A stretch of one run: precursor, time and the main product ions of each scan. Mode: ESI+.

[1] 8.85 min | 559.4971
120.857[14];178.129[74];180.917[56];183.171[85];272.971[79];303.158[50];320.863[22];322.830[50];342.836[17];351.246[86]
369.791[37];479.185[39];501.346[24];523.143[91];551.319[57];553.911[32];557.499[87];557.799[100]

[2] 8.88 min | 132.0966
86.096[100];113.017[55];115.963[35];120.013[14]

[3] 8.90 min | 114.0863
97.062[100]

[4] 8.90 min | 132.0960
86.094[95];86.112[100];91.010[24]

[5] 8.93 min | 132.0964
86.097[79];89.767[12];91.506[52];99.511[100];108.515[71];114.948[35]

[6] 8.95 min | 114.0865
88.041[13];114.089[100]

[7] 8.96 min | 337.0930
135.002[88];140.041[100];208.065[55];218.867[82];296.186[36];297.166[55];298.117[32];300.123[69];335.241[28]

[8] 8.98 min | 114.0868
84.079[100];111.961[19]

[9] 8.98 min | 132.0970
86.096[100];111.017[43];112.021[64];115.963[58];116.974[42];120.022[54]

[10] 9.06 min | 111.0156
99.511[82];100.514[39];108.516[100];109.514[46]

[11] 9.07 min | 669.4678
99.080[100];251.167[93];309.284[66];313.146[58];317.968[58];332.837[61];347.303[89];453.726[90];454.727[90];469.197[52]
474.884[94];476.275[80];498.738[65];599.027[68];605.638[63];615.377[63];661.417[82];666.891[66]

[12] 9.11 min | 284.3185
90.974[81];137.132[61];160.115[75];184.117[100];184.932[18];198.880[68];212.877[74];246.884[27];254.897[37];256.882[15]
261.894[57];279.897[85]

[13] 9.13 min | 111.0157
84.945[43];97.014[100]

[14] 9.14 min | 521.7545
185.891[31];188.908[39];190.902[100];191.898[50];191.923[17];208.911[21];208.930[32];218.921[20];228.203[21];281.846[19]
290.830[32];303.892[18];353.187[25];355.111[19];355.245[20];356.817[25];356.999[20];456.669[18]

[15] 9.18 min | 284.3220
212.985[57];225.111[45];255.914[16];256.880[16];257.906[56];259.897[66];262.893[35];266.158[62];269.096[41];279.904[100]

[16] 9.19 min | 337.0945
195.184[21];290.238[21];298.317[100];319.232[55];319.967[87]

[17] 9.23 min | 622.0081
90.975[72];117.091[57];175.110[59];180.975[65];244.857[57];254.934[60];286.994[60];289.072[63];306.813[57];331.951[78]
345.188[100];351.956[59];463.697[64];466.327[89];475.932[58];478.005[71];540.018[80];605.408[58]

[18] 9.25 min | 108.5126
107.968[100];108.054[85];108.517[63]

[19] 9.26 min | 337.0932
184.885[78];218.927[100];242.085[74];277.134[66];318.964[37];335.183[89]

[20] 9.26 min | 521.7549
162.050[23];188.907[24];190.902[100];209.910[30];266.988[13];275.202[16];287.884[24];290.825[26];294.164[18];298.788[19]
300.051[8];353.132[9];369.075[13];418.706[14];430.987[16];438.172[8];466.697[15];519.508[20]

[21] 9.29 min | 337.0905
133.085[100];225.218[61];226.033[52];227.184[69];291.883[70];335.096[92];335.214[46];335.247[85]

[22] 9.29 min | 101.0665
98.003[12];101.070[100]

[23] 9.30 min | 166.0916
120.082[50];122.063[79];122.083[52];124.087[100];125.073[53]

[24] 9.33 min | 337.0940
104.921[26];139.856[26];184.884[71];218.866[100];290.963[97];335.290[96]

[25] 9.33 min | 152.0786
118.968[99];135.059[100]

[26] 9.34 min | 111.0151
98.040[100]

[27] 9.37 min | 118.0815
118.084[100];118.125[18]

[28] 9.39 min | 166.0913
110.059[16];122.091[11];124.083[9];125.083[11];150.070[15];166.092[100]

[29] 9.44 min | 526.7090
80.947[11];190.903[100];206.914[9];208.912[20];209.103[9];311.246[7];358.945[4];361.413[7];366.904[9];403.760[12]
417.113[11];420.774[7]

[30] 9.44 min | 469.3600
82.948[60];208.916[44];240.913[46];284.807[27];287.175[100];288.176[43];317.881[42];334.813[30];336.803[41];352.788[30]
394.178[21];464.030[13]

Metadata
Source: Homo sapiens
Instrument: maXis
Sample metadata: method: C18 reverse phase, ESI positive, maXis; material: facial skin swab; extract: ethanol-water 1:1; clinical group: healthy
Data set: Shiseido skin samples
